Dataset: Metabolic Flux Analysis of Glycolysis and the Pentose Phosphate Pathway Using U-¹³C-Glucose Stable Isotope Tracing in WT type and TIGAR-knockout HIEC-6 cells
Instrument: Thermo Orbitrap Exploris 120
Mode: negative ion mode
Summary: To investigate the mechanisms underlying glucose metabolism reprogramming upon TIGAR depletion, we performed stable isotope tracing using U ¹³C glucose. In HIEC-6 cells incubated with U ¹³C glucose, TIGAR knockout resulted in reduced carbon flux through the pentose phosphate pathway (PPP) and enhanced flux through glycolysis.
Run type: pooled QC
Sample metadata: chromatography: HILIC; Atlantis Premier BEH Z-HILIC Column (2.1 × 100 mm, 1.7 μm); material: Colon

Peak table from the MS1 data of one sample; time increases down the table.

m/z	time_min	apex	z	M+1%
232.0570	4.66	2.6e5	-	-
144.9441	4.66	2.2e5	-	-
72.0091	4.67	1.2e6	-	-
446.1516	4.67	7.3e5	1	15
168.9893	4.67	6.0e5	-	-
220.9740	4.67	3.6e5	-	-
219.9762	4.67	3.2e5	-	-
522.0905	4.67	2.9e5	1	14
265.9955	4.67	2.2e5	-	-
122.0724	4.67	1.9e5	-	-
440.0876	4.67	1.8e5	-	-
118.0510	4.67	5.7e5	-	-
477.0691	4.67	4.7e5	1	17
100.9336	4.67	4.1e5	-	-
98.9491	4.67	3.6e5	-	-
604.0936	4.67	2.8e5	1	19
264.9976	4.67	2.4e5	-	-
641.0750	4.67	2.1e5	1	32
201.0493	4.67	2.0e5	-	-
144.0278	4.68	4.1e5	-	-
559.0722	4.68	4.1e5	1	16
395.0660	4.68	3.0e5	1	14
115.9207	4.68	2.3e5	-	-
313.0631	4.68	1.8e5	-	-
217.0637	4.68	1.8e5	-	-
350.0445	4.68	4.2e5	1	11
268.0415	4.68	3.0e5	-	-
154.0622	4.69	1.3e6	-	-
161.9939	4.69	4.2e5	-	-
432.0476	4.69	4.2e5	-	-
514.0507	4.69	3.3e5	-	-
596.0538	4.69	2.3e5	-	-
290.0234	4.69	1.7e5	-	-
117.9287	4.70	8.5e5	1	8
154.9474	4.70	3.8e5	-	-
192.9114	4.70	3.3e5	-	-
195.9058	4.71	8.8e5	1	9
236.9528	4.71	4.6e5	-	-
146.9660	4.71	3.3e5	-	-
176.8953	4.71	2.4e5	-	-
118.9269	4.71	2.1e5	-	-
272.8832	4.71	6.3e5	-	-
410.9873	4.71	1.8e5	-	-
114.9341	4.72	3.8e5	-	-
574.9937	4.72	1.9e5	-	-
118.0510	4.72	4.3e5	-	-
481.9837	4.72	2.3e5	-	-
404.1046	4.72	1.8e5	-	-
278.9814	4.73	8.1e5	1	8
215.0328	4.73	5.3e5	-	-
217.0298	4.73	1.8e5	-	-
161.0456	4.73	6.1e5	-	-
239.0773	4.73	5.5e5	1	11
308.0988	4.73	4.5e5	-	-
98.9490	4.73	3.5e5	-	-
566.0932	4.74	2.6e5	-	-
87.0087	4.74	2.2e5	-	-
484.0902	4.74	4.0e5	-	-
280.1038	4.74	3.5e5	-	-
155.1019	4.74	3.0e5	-	-
160.0615	4.74	2.8e5	-	-
544.1113	4.74	3.6e5	-	-
402.0870	4.74	3.4e5	-	-
274.0576	4.75	4.8e5	1	16
127.0513	4.75	1.6e6	-	-
87.0563	4.75	1.3e6	1	6
180.0778	4.75	1.2e6	1	11
537.1903	4.75	1.1e6	1	21
332.0399	4.75	7.5e5	-	-
333.0377	4.75	3.0e5	-	-
199.0724	4.76	1.0e6	1	10
238.0809	4.76	9.1e5	1	15
694.2753	4.76	7.4e5	1	30
168.9894	4.76	7.0e5	-	-
619.1934	4.76	6.0e5	1	28
701.1965	4.76	3.5e5	1	35
471.1610	4.76	2.4e5	-	-
933.3628	4.76	2.3e5	-	-
858.2810	4.76	2.0e5	1	36
203.0867	4.76	9.2e5	-	-
74.0247	4.76	7.2e5	-	-
380.1051	4.76	6.9e5	1	14
462.1083	4.76	5.9e5	1	17
320.0840	4.76	5.6e5	-	-
856.3283	4.76	4.1e5	-	-
776.2786	4.76	3.4e5	-	-
334.0354	4.76	2.8e5	-	-
783.1994	4.76	1.9e5	-	-
617.2399	4.77	1.3e6	1	28
317.0239	4.77	6.0e5	1	31
651.1777	4.77	5.8e5	1	31
314.0298	4.77	4.8e5	-	-
199.0855	4.77	2.6e5	-	-
781.2463	4.77	2.6e5	-	-
384.1500	4.77	2.0e5	-	-
641.1752	4.77	1.8e5	-	-
779.2925	4.77	1.8e5	-	-
863.2491	4.77	1.8e5	-	-
699.2428	4.77	4.6e5	1	27
384.1720	4.77	4.5e5	1	17
